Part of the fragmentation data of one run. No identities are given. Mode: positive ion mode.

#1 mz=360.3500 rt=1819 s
319.196 <0.10>
307.183 <0.15>
305.287 <1.00>
304.094 <0.04>
263.209 <0.10>
115.150 <0.22>
97.112 <0.04>

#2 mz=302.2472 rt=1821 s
289.165 <0.14>
285.346 <0.54>
246.970 <0.48>
246.188 <1.00>
244.252 <0.55>
228.198 <0.17>
220.227 <0.17>
183.084 <0.15>
158.183 <0.17>
157.164 <0.11>
136.031 <0.14>
135.063 <0.20>
132.900 <0.10>
97.030 <0.15>

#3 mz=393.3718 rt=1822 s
376.445 <1.00>
374.681 <0.07>
337.382 <0.38>
323.373 <0.07>
281.308 <0.04>
271.243 <0.04>
269.326 <0.05>
179.202 <0.06>
163.208 <0.04>
149.098 <0.06>
123.162 <0.14>
109.147 <0.22>

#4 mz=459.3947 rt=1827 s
442.470 <0.46>
440.662 <0.14>
423.479 <0.16>
414.502 <0.07>
403.338 <1.00>
402.492 <0.11>
401.449 <0.15>
399.465 <0.15>
333.362 <0.32>
332.285 <0.18>
319.358 <0.07>
291.256 <0.60>
273.325 <0.09>
205.261 <0.06>

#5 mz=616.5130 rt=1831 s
601.663 <0.40>
599.628 <0.07>
598.656 <0.09>
586.669 <0.44>
571.734 <0.05>
557.633 <0.08>
544.656 <0.18>
530.601 <0.07>
505.618 <0.06>
504.572 <1.00>
503.590 <0.16>
478.533 <0.08>
462.556 <0.43>
432.513 <0.23>

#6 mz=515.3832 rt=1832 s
498.569 <0.18>
497.579 <1.00>
481.521 <0.03>
479.717 <0.05>
473.543 <0.04>
471.495 <0.05>
469.560 <0.04>
459.509 <0.34>
458.835 <0.11>
456.671 <0.03>
454.697 <0.03>
439.509 <0.04>
403.475 <0.03>
393.467 <0.04>

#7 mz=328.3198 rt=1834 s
310.310 <0.47>
300.325 <1.00>
298.310 <0.29>
282.315 <0.10>
267.267 <0.03>
212.237 <0.09>
156.174 <0.08>
111.117 <0.07>
97.101 <0.13>

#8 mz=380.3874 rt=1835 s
363.402 <1.00>
350.260 <0.26>
345.321 <0.19>
344.351 <0.42>
339.375 <0.61>
320.394 <0.62>
297.247 <0.20>
239.289 <0.15>
125.163 <0.17>
96.113 <0.20>

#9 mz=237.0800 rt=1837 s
219.277 <0.12>
195.785 <0.17>
195.076 <1.00>
180.210 <0.03>
140.156 <0.05>

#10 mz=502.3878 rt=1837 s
485.510 <0.52>
484.554 <1.00>
483.523 <0.55>
467.456 <0.10>
466.517 <0.06>
457.435 <0.70>
446.411 <0.42>
445.388 <0.36>
442.457 <0.09>
441.724 <0.07>
363.422 <0.06>
331.242 <0.11>
295.367 <0.11>
292.245 <0.17>

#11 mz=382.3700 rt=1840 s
365.426 <1.00>
363.421 <0.14>
355.114 <1.00>
337.413 <0.27>
326.399 <0.61>
322.366 <0.39>
318.242 <0.08>
312.366 <0.08>
283.319 <0.10>
266.302 <0.08>
252.309 <0.07>
242.273 <0.67>
227.274 <0.07>
214.098 <0.07>

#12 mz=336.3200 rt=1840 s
304.801 <0.11>
234.270 <0.65>
220.257 <1.00>
208.268 <0.51>
194.909 <0.20>
194.223 <0.38>
189.080 <0.24>
178.153 <0.66>
153.115 <0.12>
152.154 <0.45>
139.165 <0.30>
125.155 <0.54>
95.134 <0.22>
93.062 <0.11>

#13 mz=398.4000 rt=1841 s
380.387 <1.00>
356.379 <0.06>
355.375 <0.42>
354.372 <0.04>
183.174 <0.09>
127.111 <0.03>
99.080 <0.06>

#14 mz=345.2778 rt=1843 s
219.199 <0.12>
201.214 <1.00>

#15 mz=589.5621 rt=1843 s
572.624 <0.11>
571.652 <0.60>
557.725 <0.05>
553.712 <0.04>
544.632 <0.08>
533.755 <0.17>
532.795 <0.07>
531.614 <0.12>
529.691 <0.10>
503.717 <0.04>
502.650 <0.30>
477.548 <0.15>
469.413 <0.04>
306.373 <1.00>

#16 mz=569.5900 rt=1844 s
560.514 <0.12>
552.647 <0.31>
551.675 <0.80>
550.652 <0.32>
537.598 <0.14>
525.739 <0.18>
524.708 <0.17>
514.042 <0.12>
513.253 <1.00>
511.697 <0.29>
509.591 <0.21>
506.548 <0.23>
457.256 <0.14>
287.298 <0.22>

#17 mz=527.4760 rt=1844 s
519.131 <1.00>
510.593 <0.26>
508.700 <0.17>
495.662 <0.10>
491.586 <0.12>
483.553 <0.07>
481.314 <0.18>
471.456 <0.68>
470.409 <0.12>
469.564 <0.27>
407.452 <0.08>
383.255 <0.08>
341.382 <0.32>
185.070 <0.09>

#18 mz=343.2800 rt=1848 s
325.328 <1.00>
322.077 <0.11>
320.981 <0.10>
313.323 <0.11>
301.329 <0.52>
299.312 <0.32>
283.318 <0.42>
259.205 <0.28>
217.157 <0.13>
203.141 <0.14>
175.111 <0.10>
149.059 <0.19>
119.032 <0.14>
101.023 <0.38>

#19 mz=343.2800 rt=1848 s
327.402 <0.04>
287.325 <0.08>
284.213 <0.04>
245.263 <0.03>
231.262 <1.00>
189.234 <0.03>
155.197 <0.04>
139.177 <0.03>
125.085 <0.15>
119.049 <0.48>
100.955 <0.13>
98.086 <0.04>
97.113 <0.15>
93.107 <0.10>

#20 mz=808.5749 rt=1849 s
791.796 <0.46>
790.894 <0.08>
749.733 <0.08>
459.426 <0.03>
227.269 <1.00>
199.931 <0.03>
199.201 <0.65>

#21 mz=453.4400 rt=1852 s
435.489 <1.00>
425.386 <0.08>
421.486 <0.09>
411.497 <0.07>
407.437 <0.05>
397.396 <0.47>
395.441 <0.09>
380.467 <0.04>
365.341 <0.05>
351.374 <0.04>
341.409 <0.04>
327.293 <0.05>
233.241 <0.15>
191.169 <0.13>

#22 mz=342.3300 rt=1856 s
324.325 <0.45>
312.325 <0.06>
300.325 <1.00>
298.310 <0.08>
282.315 <0.35>
118.086 <0.06>
97.101 <0.04>

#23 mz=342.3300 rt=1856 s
326.328 <0.34>
307.700 <0.50>
302.207 <0.41>
287.230 <0.34>
283.279 <1.00>
240.794 <0.30>
229.112 <0.46>
222.078 <0.19>
186.211 <0.17>
154.135 <0.55>
111.091 <0.19>

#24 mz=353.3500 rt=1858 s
336.413 <0.31>
322.158 <1.00>
297.323 <0.53>
282.344 <0.21>
269.325 <0.37>
209.251 <0.37>
191.222 <0.33>
165.138 <0.40>
149.116 <0.18>
139.177 <0.26>
135.150 <0.21>
125.140 <0.24>
123.110 <0.42>
109.113 <0.65>

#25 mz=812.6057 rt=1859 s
795.877 <0.12>
794.761 <0.08>
725.668 <0.09>
627.745 <0.07>
605.835 <0.08>
359.436 <0.05>
331.391 <0.05>
271.279 <0.04>
227.901 <0.11>
227.245 <1.00>
208.079 <0.07>
199.197 <0.73>

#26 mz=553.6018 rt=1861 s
545.102 <0.06>
536.575 <0.33>
535.667 <1.00>
534.925 <0.16>
525.742 <0.07>
521.625 <0.14>
517.677 <0.12>
509.844 <0.06>
508.704 <0.13>
507.674 <0.07>
496.893 <0.16>
493.586 <0.24>
490.566 <0.08>
479.658 <0.07>

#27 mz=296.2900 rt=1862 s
238.173 <0.09>
227.200 <0.04>
210.263 <0.04>
200.238 <0.03>
170.909 <0.06>
142.071 <0.19>
128.150 <0.06>
126.072 <0.08>
111.146 <1.00>
95.104 <0.12>

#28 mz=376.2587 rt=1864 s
348.695 <0.09>
331.312 <0.15>
302.377 <0.37>
293.364 <1.00>
290.127 <0.09>
263.292 <0.12>
131.095 <0.08>
125.159 <0.09>

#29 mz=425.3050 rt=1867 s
392.665 <0.03>
378.691 <0.05>
369.449 <0.84>
351.408 <0.07>
339.412 <0.26>
328.306 <0.04>
327.396 <1.00>
313.390 <0.21>
283.319 <0.50>
257.293 <0.08>
135.137 <0.05>

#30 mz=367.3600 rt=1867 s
339.378 <0.85>
311.366 <0.52>
299.265 <1.00>
297.355 <0.39>
283.341 <0.35>
282.331 <0.27>
269.336 <0.35>
268.331 <0.43>
255.297 <0.35>
241.276 <0.34>
226.286 <0.31>
212.257 <0.25>
151.153 <0.43>
123.144 <0.30>

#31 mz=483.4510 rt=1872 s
475.018 <1.00>
465.534 <0.28>
464.522 <0.09>
451.504 <0.14>
447.529 <0.05>
437.490 <0.05>
427.286 <0.27>
425.494 <0.03>
423.449 <0.04>
396.481 <0.05>
255.222 <0.05>
213.187 <0.19>
140.167 <0.30>

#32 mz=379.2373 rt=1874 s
362.375 <0.09>
309.344 <0.14>
308.271 <1.00>
295.326 <0.04>
291.335 <0.03>
257.299 <0.03>
251.143 <0.05>
235.292 <0.05>
225.266 <0.03>
193.240 <0.05>
179.162 <0.04>
149.117 <0.03>
123.155 <0.06>
109.148 <0.05>

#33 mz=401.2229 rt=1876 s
356.435 <0.06>
346.360 <0.05>
345.312 <1.00>
289.332 <0.03>

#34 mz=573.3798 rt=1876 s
556.636 <0.19>
555.691 <0.83>
554.719 <0.36>
541.612 <0.09>
537.754 <0.10>
527.622 <0.10>
517.656 <0.20>
516.503 <0.12>
515.597 <0.17>
461.511 <1.00>
442.538 <0.10>
410.423 <0.07>
203.217 <0.16>
202.234 <0.22>

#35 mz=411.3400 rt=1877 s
369.435 <0.06>
355.440 <1.00>
354.437 <0.14>
287.300 <0.07>
267.332 <0.05>
156.164 <0.11>
155.159 <0.22>

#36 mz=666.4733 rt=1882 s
649.710 <0.03>
648.648 <0.09>
647.708 <0.03>
610.778 <0.03>
210.221 <1.00>
138.180 <0.13>

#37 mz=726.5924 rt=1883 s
457.285 <0.33>
401.223 <0.77>
270.315 <1.00>

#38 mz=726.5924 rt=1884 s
458.117 <0.06>
457.373 <1.00>
401.347 <0.17>
270.982 <0.04>

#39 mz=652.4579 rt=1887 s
635.642 <0.39>
634.741 <0.58>
633.843 <0.24>
596.646 <0.21>
595.923 <0.11>
594.705 <0.13>
593.720 <0.11>
592.801 <0.11>
589.693 <0.12>
576.782 <0.09>
565.541 <0.21>
547.600 <0.21>
195.132 <1.00>
153.165 <0.13>

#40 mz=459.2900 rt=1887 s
441.255 <0.24>
422.464 <0.03>
403.232 <1.00>
403.196 <0.33>
402.226 <0.32>
385.194 <0.05>
347.139 <0.11>
346.158 <0.05>
331.715 <0.03>
149.059 <0.03>

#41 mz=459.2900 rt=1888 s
441.462 <0.08>
404.393 <0.05>
403.381 <1.00>
402.415 <0.72>
401.418 <0.11>

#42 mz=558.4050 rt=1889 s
550.121 <0.06>
541.650 <0.36>
540.604 <1.00>
539.584 <0.23>
522.678 <0.09>
515.615 <0.37>
502.505 <0.19>
500.587 <0.12>
497.533 <0.44>
495.584 <0.07>
473.419 <0.05>
459.418 <0.35>
458.420 <0.30>
457.401 <0.41>

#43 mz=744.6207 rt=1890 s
744.619 <1.00>
632.493 <0.24>
631.485 <0.04>
589.489 <0.14>
503.378 <0.01>
478.366 <0.01>
477.364 <0.25>
476.357 <0.04>
348.250 <0.01>
322.234 <0.11>
270.315 <0.02>
184.073 <0.11>
156.138 <0.03>
100.075 <0.01>

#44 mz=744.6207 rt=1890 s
726.837 <0.04>
632.745 <1.00>
631.755 <0.44>
630.842 <0.04>
589.736 <0.33>
588.771 <0.05>
545.672 <0.03>
478.572 <0.03>
477.577 <0.66>
476.577 <0.17>

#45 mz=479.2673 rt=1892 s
461.558 <1.00>
446.674 <0.04>
423.469 <0.20>
421.508 <0.12>
420.510 <0.04>
405.464 <0.06>
403.318 <0.05>
391.477 <0.04>
123.161 <0.05>

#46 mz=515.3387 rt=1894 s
497.318 <0.04>
459.264 <1.00>
441.254 <0.31>
403.202 <0.17>
347.140 <0.04>

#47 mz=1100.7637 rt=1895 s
1083.989 <0.28>
857.824 <0.05>
619.678 <0.04>
487.522 <0.04>
228.015 <0.04>
227.268 <1.00>

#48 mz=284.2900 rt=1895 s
247.192 <0.29>
243.180 <0.23>
239.228 <0.96>
228.270 <0.90>
214.225 <0.38>
202.926 <0.30>
202.115 <0.76>
198.899 <0.27>
187.172 <0.27>
181.232 <0.23>
125.133 <0.63>
112.065 <0.24>
97.133 <0.35>
57.077 <1.00>

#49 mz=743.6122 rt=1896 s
631.721 <1.00>
630.748 <0.48>
589.733 <0.08>
588.689 <0.15>
545.640 <0.08>
544.657 <0.13>
477.569 <0.10>
476.567 <0.40>

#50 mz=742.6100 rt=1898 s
742.604 <1.00>
656.543 <0.05>
630.479 <0.65>
588.482 <0.11>
544.419 <0.31>
501.364 <0.06>
477.364 <0.04>
476.357 <0.34>
460.362 <0.04>
390.296 <0.04>
322.234 <0.12>
286.310 <0.05>
184.073 <0.06>
98.096 <0.05>

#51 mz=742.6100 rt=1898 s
656.792 <0.08>
631.449 <0.05>
630.685 <1.00>
630.043 <0.04>
589.715 <0.05>
588.724 <0.06>
544.612 <0.28>
501.583 <0.05>
477.577 <0.08>
476.555 <0.12>
460.542 <0.05>

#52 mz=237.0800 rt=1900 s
195.061 <1.00>
180.184 <0.03>
177.094 <0.04>
154.179 <0.04>

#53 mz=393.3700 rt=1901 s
377.327 <0.04>
376.446 <1.00>
337.403 <0.12>
281.977 <0.16>
267.315 <0.04>
169.216 <0.14>
151.188 <0.09>
137.068 <0.05>
127.087 <0.03>
123.140 <0.06>
95.114 <0.03>

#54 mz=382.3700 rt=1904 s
355.931 <0.22>
355.311 <1.00>
335.830 <0.07>
323.678 <0.32>
294.343 <0.07>
183.144 <0.06>
138.044 <0.06>
125.153 <0.11>
123.137 <0.28>

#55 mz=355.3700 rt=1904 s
339.108 <0.15>
312.721 <0.14>
284.820 <0.28>
282.722 <0.23>
269.296 <0.14>
268.202 <0.15>
267.150 <0.57>
253.247 <0.21>
243.283 <0.63>
187.223 <0.18>
176.172 <0.64>
175.201 <0.67>
169.199 <0.19>
103.116 <1.00>

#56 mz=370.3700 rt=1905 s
328.963 <0.69>
314.370 <0.35>
310.723 <1.00>
309.962 <0.73>
254.712 <0.16>
229.200 <0.14>
227.249 <0.19>
204.258 <0.10>
200.250 <0.15>
172.102 <0.12>
128.140 <0.21>
116.133 <0.23>
115.133 <0.40>

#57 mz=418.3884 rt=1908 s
401.405 <0.21>
400.478 <0.39>
399.475 <0.06>
373.409 <0.04>
372.378 <0.05>
362.329 <0.58>
360.417 <0.06>
163.073 <0.04>
132.120 <0.13>
131.100 <1.00>
125.135 <0.06>
113.090 <0.27>
97.117 <0.05>
95.133 <0.06>

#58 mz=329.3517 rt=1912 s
312.375 <1.00>
311.242 <0.58>
297.364 <0.08>
287.175 <0.05>
273.318 <0.16>
269.266 <0.12>
259.305 <0.14>
253.144 <0.12>
251.179 <0.09>
245.290 <0.19>
217.260 <0.11>
209.219 <0.08>
203.169 <0.24>
175.116 <0.11>

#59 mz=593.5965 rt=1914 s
585.250 <0.24>
576.616 <0.25>
575.645 <1.00>
561.699 <0.15>
557.754 <0.10>
537.609 <0.21>
536.618 <0.08>
535.703 <0.20>
533.625 <0.24>
519.757 <0.07>
517.597 <0.07>
481.693 <0.40>
480.720 <0.28>
285.259 <0.10>

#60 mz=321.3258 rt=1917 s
304.327 <0.10>
303.373 <1.00>
293.276 <0.12>
288.758 <0.04>
279.011 <0.09>
262.260 <0.08>
235.265 <0.04>
223.193 <0.09>
217.781 <0.07>
167.208 <0.14>
95.133 <0.07>

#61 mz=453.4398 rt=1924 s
437.341 <0.42>
434.732 <1.00>
425.356 <0.28>
420.677 <0.27>
407.486 <0.47>
397.458 <0.75>
369.436 <0.27>
295.283 <0.44>
233.235 <0.31>
232.287 <0.65>
158.111 <0.21>
140.176 <0.35>
138.151 <0.28>
123.143 <0.32>

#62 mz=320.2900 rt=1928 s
303.951 <0.44>
289.336 <0.75>
282.705 <0.42>
274.290 <0.87>
246.024 <0.84>
194.203 <1.00>
189.222 <0.45>
166.196 <0.59>
135.951 <0.58>
111.140 <0.71>
109.124 <0.79>
93.960 <0.47>
83.067 <0.55>
81.115 <0.48>

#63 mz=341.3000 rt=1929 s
314.295 <0.04>
268.218 <0.05>
265.334 <0.05>
151.172 <0.30>
145.181 <0.04>
123.148 <0.75>
121.155 <0.05>
103.113 <0.08>
97.127 <1.00>
95.134 <0.92>

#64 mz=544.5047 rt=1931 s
535.757 <0.09>
527.730 <0.33>
526.685 <0.95>
525.911 <0.27>
509.623 <0.20>
508.723 <0.23>
489.537 <0.12>
481.692 <0.16>
460.690 <0.13>
433.805 <0.67>
406.393 <0.28>
293.339 <0.84>
292.319 <0.10>
140.170 <1.00>

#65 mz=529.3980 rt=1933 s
520.502 <0.06>
512.602 <0.26>
511.565 <1.00>
510.582 <0.23>
497.553 <0.08>
493.448 <0.10>
487.567 <0.06>
484.522 <0.07>
473.454 <1.00>
472.686 <0.12>
471.551 <0.18>
469.545 <0.11>
403.440 <0.06>
323.361 <0.08>

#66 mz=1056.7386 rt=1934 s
1040.014 <0.20>
1039.049 <0.04>
813.810 <0.03>
531.582 <0.04>
487.544 <0.03>
359.405 <0.06>
271.225 <0.04>
227.911 <0.11>
227.234 <1.00>

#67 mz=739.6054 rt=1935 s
722.646 <0.25>
721.710 <0.75>
707.803 <0.13>
703.842 <1.00>
683.474 <0.14>
681.774 <0.17>
680.804 <0.20>
679.775 <0.35>
665.836 <0.28>
663.756 <0.12>
641.789 <0.27>
638.615 <0.31>
607.786 <0.11>
455.385 <0.32>

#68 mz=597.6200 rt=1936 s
580.635 <0.38>
579.658 <0.98>
578.886 <0.21>
565.684 <0.15>
561.582 <0.12>
552.687 <0.12>
541.569 <0.33>
539.561 <0.27>
537.524 <0.59>
534.632 <0.20>
523.534 <0.18>
509.580 <0.13>
312.385 <0.21>
300.373 <1.00>

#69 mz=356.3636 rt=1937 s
312.347 <0.04>
273.302 <0.10>
245.280 <0.03>
235.291 <0.04>
231.263 <1.00>

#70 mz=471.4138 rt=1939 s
455.386 <0.05>
454.557 <0.97>
453.534 <0.44>
436.671 <0.05>
415.480 <0.07>
413.507 <0.04>
345.342 <1.00>
331.332 <0.07>
251.252 <0.56>
233.296 <0.18>
229.242 <0.25>
215.239 <0.03>
205.257 <0.11>
149.180 <0.05>

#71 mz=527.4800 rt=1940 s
518.996 <0.14>
509.618 <1.00>
508.783 <0.18>
493.651 <0.04>
492.580 <0.05>
483.564 <0.05>
481.589 <0.06>
471.567 <0.23>
470.803 <0.07>
467.572 <0.09>
383.421 <0.04>
381.423 <0.05>
341.419 <0.04>
169.108 <0.11>

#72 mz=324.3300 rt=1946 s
279.160 <0.19>
255.188 <0.26>
226.981 <0.31>
222.281 <0.06>
213.250 <0.10>
184.959 <0.15>
179.036 <0.07>
170.802 <0.12>
170.180 <1.00>
156.203 <0.73>
142.160 <0.39>
109.114 <0.06>
69.076 <0.20>

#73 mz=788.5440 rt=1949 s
770.751 <0.44>
754.765 <0.09>
675.888 <0.03>
674.801 <0.05>
604.662 <0.04>
603.766 <1.00>
185.074 <0.04>
184.147 <0.24>

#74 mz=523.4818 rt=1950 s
506.582 <0.80>
505.588 <1.00>
504.836 <0.24>
491.596 <0.07>
487.591 <0.11>
467.550 <0.08>
465.564 <0.32>
463.462 <0.12>
450.506 <0.04>
337.349 <0.03>

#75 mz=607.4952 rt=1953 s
589.719 <0.04>
551.526 <0.03>
324.017 <0.15>
323.350 <1.00>

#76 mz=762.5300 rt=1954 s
745.759 <0.06>
744.692 <0.87>
728.771 <0.18>
726.748 <0.09>
650.733 <0.04>
649.694 <0.07>
621.524 <0.06>
620.162 <0.16>
619.384 <0.06>
608.531 <0.03>
578.601 <0.04>
577.726 <1.00>
185.033 <0.12>
184.129 <0.48>

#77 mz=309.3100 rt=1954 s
274.343 <0.04>
253.999 <0.08>
249.261 <0.15>
240.258 <0.10>
196.164 <0.03>
193.183 <0.24>
183.161 <0.15>
180.232 <0.04>
151.189 <0.72>
137.170 <0.70>
136.020 <0.03>
124.079 <0.05>
123.159 <0.93>
109.130 <1.00>

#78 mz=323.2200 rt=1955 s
278.270 <0.21>
277.240 <0.74>
267.330 <0.68>
249.283 <0.37>
237.757 <0.24>
211.149 <0.45>
197.193 <1.00>
155.203 <0.60>
141.032 <0.19>
137.155 <0.92>
127.167 <0.17>
125.142 <0.51>
111.142 <0.88>
95.119 <0.77>

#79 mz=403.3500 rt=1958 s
386.174 <0.12>
385.471 <1.00>
257.306 <0.11>
230.284 <0.15>
229.292 <0.10>
217.255 <0.09>
212.271 <0.09>
203.233 <0.08>
199.253 <0.09>
190.230 <0.09>
189.205 <0.10>
178.207 <0.09>

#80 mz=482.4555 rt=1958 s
465.525 <1.00>
454.553 <0.09>
450.656 <0.16>
447.549 <0.36>
440.494 <0.09>
438.493 <0.08>
435.700 <0.15>
434.684 <0.10>
425.694 <0.31>
423.473 <0.14>
419.510 <0.14>
409.495 <0.12>
368.662 <0.12>
283.261 <0.07>

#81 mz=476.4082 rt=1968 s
459.482 <0.30>
420.461 <0.09>
365.091 <0.11>
364.418 <1.00>

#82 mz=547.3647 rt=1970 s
530.563 <0.16>
529.630 <1.00>
528.651 <0.32>
515.678 <0.24>
514.708 <0.12>
511.722 <0.10>
503.661 <0.05>
501.737 <0.06>
491.525 <0.21>
490.660 <0.15>
489.703 <0.12>
487.657 <0.10>
445.493 <0.04>
435.521 <0.07>

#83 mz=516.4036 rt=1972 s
507.437 <0.12>
499.524 <0.18>
484.556 <0.05>
480.778 <0.10>
472.654 <0.06>
471.573 <0.73>
470.839 <0.07>
460.455 <1.00>
459.514 <0.23>
453.514 <0.11>
442.494 <0.05>
431.332 <0.05>
404.460 <0.39>
227.252 <0.12>

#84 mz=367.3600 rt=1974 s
350.411 <0.42>
335.417 <0.23>
331.407 <1.00>
307.243 <0.38>
233.285 <0.21>
227.273 <0.22>
205.247 <0.24>
198.132 <0.22>
184.235 <0.17>
163.113 <0.20>
137.166 <0.18>
123.143 <0.34>
99.130 <0.18>
97.132 <0.17>

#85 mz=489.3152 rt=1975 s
473.526 <0.06>
434.449 <1.00>
433.438 <0.47>
378.377 <0.08>
377.393 <0.05>

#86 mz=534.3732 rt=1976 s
489.312 <0.35>
433.249 <1.00>
377.187 <0.92>
321.125 <0.05>

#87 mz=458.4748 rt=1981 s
441.426 <0.90>
440.508 <0.95>
439.753 <0.18>
423.472 <0.21>
422.714 <0.11>
403.308 <0.26>
402.388 <1.00>
401.408 <0.23>
398.397 <0.29>
395.450 <0.13>
373.334 <0.14>
339.381 <0.25>
247.144 <0.21>
246.142 <0.11>

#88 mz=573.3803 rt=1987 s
556.592 <0.19>
555.673 <1.00>
554.758 <0.76>
539.083 <0.09>
528.556 <0.11>
527.642 <0.14>
517.566 <0.21>
516.501 <0.23>
515.539 <0.28>
514.407 <0.09>
513.273 <0.22>
499.667 <0.08>
488.696 <0.08>
442.745 <0.08>

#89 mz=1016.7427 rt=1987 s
1000.065 <0.13>
359.361 <0.09>
271.306 <0.06>
227.283 <1.00>

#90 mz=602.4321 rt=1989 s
585.628 <0.25>
584.668 <0.60>
583.666 <0.20>
557.721 <0.11>
556.000 <0.06>
546.687 <0.14>
545.946 <0.14>
544.576 <0.12>
539.635 <0.07>
517.608 <0.06>
515.529 <1.00>
514.892 <0.11>
503.704 <0.09>
489.598 <0.20>

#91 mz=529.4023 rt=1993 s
473.281 <1.00>
417.218 <0.99>
361.156 <0.08>
267.114 <0.21>
211.051 <0.10>

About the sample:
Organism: Homo sapiens
Mass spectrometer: LTQ Orbitrap Velos
Run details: material: primary human airway epithelial cells; treatment: icMERS-CoV infection; method: lipidomics LC-MS/MS positive mode, HSS T3 column, LTQ Orbitrap Velos; time: 24 h
Dataset: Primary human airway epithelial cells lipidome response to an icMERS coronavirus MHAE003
